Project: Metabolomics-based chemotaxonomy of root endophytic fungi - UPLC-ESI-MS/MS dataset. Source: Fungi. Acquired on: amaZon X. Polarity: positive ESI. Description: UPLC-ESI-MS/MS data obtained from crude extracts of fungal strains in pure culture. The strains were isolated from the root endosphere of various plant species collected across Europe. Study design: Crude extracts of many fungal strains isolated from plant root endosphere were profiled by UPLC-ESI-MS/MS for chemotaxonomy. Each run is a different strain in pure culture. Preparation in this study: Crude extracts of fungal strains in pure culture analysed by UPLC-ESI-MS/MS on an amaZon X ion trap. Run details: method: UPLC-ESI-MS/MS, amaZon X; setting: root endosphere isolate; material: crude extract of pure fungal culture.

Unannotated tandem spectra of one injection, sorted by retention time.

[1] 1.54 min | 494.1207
{241.836 26 / 317.353 100 / 318.016 37 / 318.868 48 / 321.012 31 / 336.402 33 / 337.293 47 / 338.182 35 / 338.736 27 / 339.715 44 / 339.995 28 / 342.110 26 / 342.896 64 / 343.113 33 / 343.412 67 / 343.892 64 / 344.210 27 / 345.709 29 / 364.714 37 / 431.054 33 / 449.942 26 / 457.978 29}

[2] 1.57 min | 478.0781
{181.053 30 / 208.053 22 / 224.053 32 / 225.997 24 / 284.804 27 / 298.959 44 / 299.864 25 / 302.143 32 / 313.116 38 / 317.987 28 / 324.057 39 / 325.076 38 / 343.337 28 / 415.071 100 / 430.522 29 / 431.031 23 / 434.334 36 / 434.692 31 / 435.149 64 / 437.807 34 / 459.058 23 / 459.743 22}

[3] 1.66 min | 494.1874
{197.998 50 / 225.029 38 / 253.991 47 / 271.744 99 / 297.876 39 / 312.053 39 / 317.212 45 / 319.050 52 / 319.809 100 / 321.367 46 / 335.752 55 / 335.948 58 / 336.384 55 / 337.803 55 / 399.178 63 / 400.836 76 / 418.272 49 / 439.966 38 / 447.188 38 / 467.897 48 / 475.920 65 / 483.473 78}

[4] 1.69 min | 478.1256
{207.897 32 / 214.147 41 / 235.084 46 / 298.835 36 / 300.038 62 / 319.105 39 / 327.057 28 / 338.928 44 / 373.022 31 / 411.960 29 / 414.843 48 / 416.068 28 / 421.991 82 / 424.209 67 / 434.803 40 / 436.786 31 / 437.124 29 / 438.272 71 / 441.025 50 / 442.063 41 / 443.077 100 / 446.024 33}

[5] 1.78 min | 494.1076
{220.927 19 / 236.991 66 / 270.162 67 / 281.022 31 / 294.022 26 / 303.928 43 / 310.115 23 / 317.243 33 / 335.865 15 / 338.116 52 / 389.148 59 / 389.678 83 / 399.086 36 / 445.022 60 / 448.835 100 / 452.085 32 / 455.990 23 / 457.212 23 / 458.085 63 / 458.374 31 / 465.178 79 / 477.118 41}

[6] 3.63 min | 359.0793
{190.115 39 / 218.896 19 / 223.927 16 / 239.897 33 / 268.929 37 / 279.959 30 / 287.053 67 / 287.927 10 / 328.053 57 / 339.075 18 / 340.010 62 / 340.962 100 / 341.279 29 / 342.208 11}

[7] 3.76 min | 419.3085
{150.053 5 / 191.866 5 / 221.098 9 / 221.928 8 / 223.022 4 / 255.934 10 / 284.898 4 / 287.772 7 / 304.053 4 / 325.026 4 / 357.176 8 / 373.112 11 / 383.166 10 / 390.241 4 / 400.060 11 / 401.129 100 / 402.103 30 / 403.222 7}

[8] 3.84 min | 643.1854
{314.053 100 / 331.959 64 / 342.991 59 / 370.023 49 / 395.928 51 / 418.459 56 / 473.085 59 / 504.053 64 / 522.272 95 / 527.183 60 / 554.272 56 / 568.053 61 / 577.647 58 / 578.776 50 / 581.338 84 / 596.002 94 / 604.172 57 / 607.053 62 / 608.200 99 / 610.022 70 / 624.240 98 / 639.616 57}

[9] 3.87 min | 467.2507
{201.147 53 / 285.991 40 / 332.054 87 / 335.195 43 / 349.116 37 / 361.117 82 / 373.121 36 / 374.076 41 / 377.897 62 / 379.151 100 / 389.022 53 / 416.022 51 / 421.053 45 / 423.212 37 / 424.206 72 / 430.063 53 / 431.834 44 / 441.231 36 / 441.651 38 / 448.002 62 / 448.991 41 / 451.166 84}

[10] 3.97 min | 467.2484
{220.084 45 / 262.022 60 / 286.066 45 / 291.097 59 / 292.997 36 / 299.897 42 / 303.084 53 / 314.101 94 / 340.022 59 / 374.973 35 / 393.745 77 / 402.147 35 / 409.209 35 / 431.048 88 / 437.147 36 / 441.421 54 / 445.803 43 / 445.996 40 / 448.273 40 / 448.890 64 / 449.183 100 / 450.140 48}

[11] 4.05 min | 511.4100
{145.053 16 / 207.147 11 / 226.021 12 / 261.022 13 / 278.147 13 / 312.137 19 / 376.990 18 / 413.336 12 / 418.862 13 / 423.084 13 / 428.991 12 / 435.022 10 / 449.145 26 / 451.084 14 / 457.772 13 / 467.176 100 / 468.211 18 / 487.512 14 / 489.397 12 / 493.263 13 / 495.104 47 / 495.268 12}

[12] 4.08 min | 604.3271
{212.959 6 / 343.107 9 / 344.057 8 / 360.140 9 / 385.209 6 / 445.058 6 / 461.137 10 / 461.297 7 / 469.242 6 / 470.928 8 / 484.241 7 / 489.147 100 / 490.169 16 / 512.991 7 / 514.118 7 / 523.178 7 / 526.493 6 / 532.678 9 / 535.740 6 / 561.092 6 / 567.086 6 / 585.157 13}

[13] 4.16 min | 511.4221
{229.114 32 / 287.084 19 / 343.085 31 / 344.742 46 / 355.178 20 / 399.084 28 / 420.303 19 / 422.116 18 / 442.335 28 / 444.178 22 / 466.027 29 / 467.193 100 / 468.273 19 / 475.022 22 / 479.274 23 / 484.084 18 / 485.491 30 / 493.054 75 / 495.059 35 / 500.367 39 / 506.241 49 / 506.739 24}

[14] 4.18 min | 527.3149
{210.936 67 / 259.022 53 / 298.054 48 / 318.147 58 / 328.065 72 / 395.116 83 / 401.085 60 / 411.369 60 / 438.747 43 / 439.166 62 / 467.084 43 / 481.155 70 / 482.834 47 / 484.209 71 / 491.257 100 / 496.030 83 / 501.209 44 / 509.134 84 / 510.077 52 / 510.997 75 / 511.399 61 / 525.460 50}

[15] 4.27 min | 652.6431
{244.081 89 / 245.124 12 / 409.167 8 / 440.178 100 / 441.219 17}

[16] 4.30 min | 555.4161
{195.209 24 / 244.100 23 / 259.179 26 / 280.084 24 / 301.007 38 / 325.116 34 / 355.992 24 / 361.142 34 / 379.140 47 / 421.107 22 / 430.803 29 / 437.491 22 / 467.163 100 / 491.139 22 / 493.281 36 / 494.283 52 / 511.174 79 / 518.122 25 / 531.553 24 / 537.141 35 / 537.327 30 / 538.177 33}

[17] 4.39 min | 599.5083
{273.085 18 / 290.991 13 / 301.022 14 / 317.210 14 / 400.116 14 / 405.025 28 / 405.341 17 / 423.150 31 / 467.162 21 / 468.164 21 / 496.148 20 / 505.835 13 / 521.027 14 / 536.991 35 / 541.179 29 / 555.171 100 / 556.287 78 / 567.144 20 / 571.022 24 / 579.862 15 / 581.056 24 / 583.113 17}

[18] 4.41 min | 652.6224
{244.089 100 / 245.119 19 / 296.042 8 / 373.866 8 / 389.116 8 / 409.253 11 / 427.255 22 / 440.227 100 / 441.168 28 / 442.250 7 / 456.959 5 / 529.397 5 / 577.250 6 / 577.995 5 / 578.647 7 / 591.373 7 / 615.208 16 / 616.102 6 / 616.332 6 / 623.649 5 / 634.361 7 / 637.433 5}

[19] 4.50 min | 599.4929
{346.180 75 / 407.116 62 / 481.338 100 / 483.131 71 / 501.079 60 / 508.008 48 / 511.093 59 / 517.588 77 / 526.494 46 / 536.076 92 / 553.993 52 / 555.039 62 / 557.018 65 / 561.960 47 / 563.738 45 / 570.554 46 / 579.983 52 / 581.094 58 / 582.319 60 / 583.066 59 / 584.242 98 / 590.149 75}

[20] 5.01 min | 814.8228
{379.049 74 / 380.080 15 / 493.072 100 / 494.121 15 / 495.097 7 / 512.857 7 / 565.006 37 / 566.011 13 / 679.032 92 / 680.011 30 / 681.069 8 / 698.748 14 / 699.012 12 / 714.867 7 / 715.308 11 / 715.932 8 / 794.421 12 / 794.997 7 / 796.903 7 / 797.275 24 / 797.452 13 / 798.356 8}

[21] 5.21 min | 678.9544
{244.043 8 / 343.036 100 / 343.971 8 / 359.097 12 / 440.114 14 / 509.568 4 / 532.023 4 / 594.428 5 / 632.982 8 / 635.110 4 / 643.243 6 / 652.022 5 / 659.884 5 / 661.990 4 / 662.234 4 / 663.310 5}

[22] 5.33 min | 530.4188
{183.201 5 / 229.119 100 / 230.140 13 / 244.883 5 / 270.116 6 / 302.104 38 / 303.118 8 / 376.155 25 / 378.125 5 / 399.149 8 / 458.710 4 / 483.553 6 / 491.215 7 / 493.042 6 / 495.193 12 / 506.741 4 / 510.870 5 / 511.214 4 / 512.172 11 / 513.054 5 / 513.240 8}

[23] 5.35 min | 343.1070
{143.053 52 / 155.178 53 / 173.018 55 / 214.053 36 / 236.147 24 / 241.147 53 / 269.897 18 / 292.990 31 / 297.054 16 / 305.032 50 / 306.022 23 / 308.179 43 / 310.865 19 / 314.991 15 / 318.210 21 / 322.869 62 / 324.052 27 / 324.964 100 / 325.155 42 / 325.772 34 / 326.089 39 / 327.129 30}

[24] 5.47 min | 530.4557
{229.118 13 / 302.030 7 / 316.222 6 / 340.367 4 / 376.166 6 / 424.989 4 / 440.084 5 / 458.678 8 / 467.099 100 / 468.157 31 / 469.172 8 / 473.026 6 / 475.210 7 / 478.556 8 / 485.052 5 / 491.750 4 / 493.030 11 / 494.037 9 / 511.148 8 / 514.181 11}

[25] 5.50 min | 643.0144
{314.936 12 / 488.026 10 / 502.987 12 / 504.038 22 / 510.030 13 / 518.973 18 / 532.035 42 / 532.993 25 / 539.033 16 / 555.035 15 / 570.042 25 / 571.021 87 / 572.023 24 / 578.072 12 / 587.991 15 / 588.981 19 / 606.016 67 / 606.972 64 / 608.027 22 / 609.018 21 / 624.016 100 / 624.993 38}

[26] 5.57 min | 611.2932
{317.067 100 / 318.034 15 / 497.886 9 / 513.063 10 / 521.009 11 / 538.088 10 / 539.067 32 / 540.106 10 / 549.899 10 / 557.018 45 / 559.075 10 / 575.055 84 / 576.075 33 / 577.102 34 / 579.206 27 / 590.063 10 / 590.244 17 / 591.961 10 / 592.253 13 / 593.077 68 / 594.101 28 / 603.330 10}

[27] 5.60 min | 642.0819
{305.117 53 / 307.178 21 / 347.058 38 / 359.051 27 / 523.709 23 / 526.234 26 / 531.974 41 / 532.941 25 / 567.977 30 / 568.338 22 / 569.948 24 / 579.026 31 / 581.123 22 / 594.998 22 / 597.085 20 / 605.006 28 / 606.012 54 / 607.010 23 / 622.176 21 / 623.216 100 / 624.027 87 / 624.995 72}

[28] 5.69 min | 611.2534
{239.209 27 / 312.023 26 / 317.151 100 / 317.716 22 / 332.399 24 / 344.116 24 / 503.183 26 / 508.022 28 / 512.366 33 / 547.104 29 / 551.102 41 / 563.844 24 / 575.231 23 / 579.032 28 / 581.042 32 / 582.200 59 / 582.701 37 / 583.210 31 / 589.303 29 / 591.589 22 / 593.117 60 / 593.978 31}

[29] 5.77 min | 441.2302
{230.099 8 / 243.053 14 / 279.066 100 / 280.076 12 / 312.116 8 / 315.151 15 / 320.984 16 / 327.209 11 / 342.149 14 / 343.055 79 / 345.897 22 / 348.020 14 / 351.023 16 / 378.007 16 / 383.012 14 / 396.804 8 / 403.309 8 / 406.099 9 / 421.051 11 / 421.749 8 / 422.216 8 / 423.103 23}

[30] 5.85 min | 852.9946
{398.317 26 / 399.307 7 / 706.435 100 / 707.387 45 / 708.356 10}
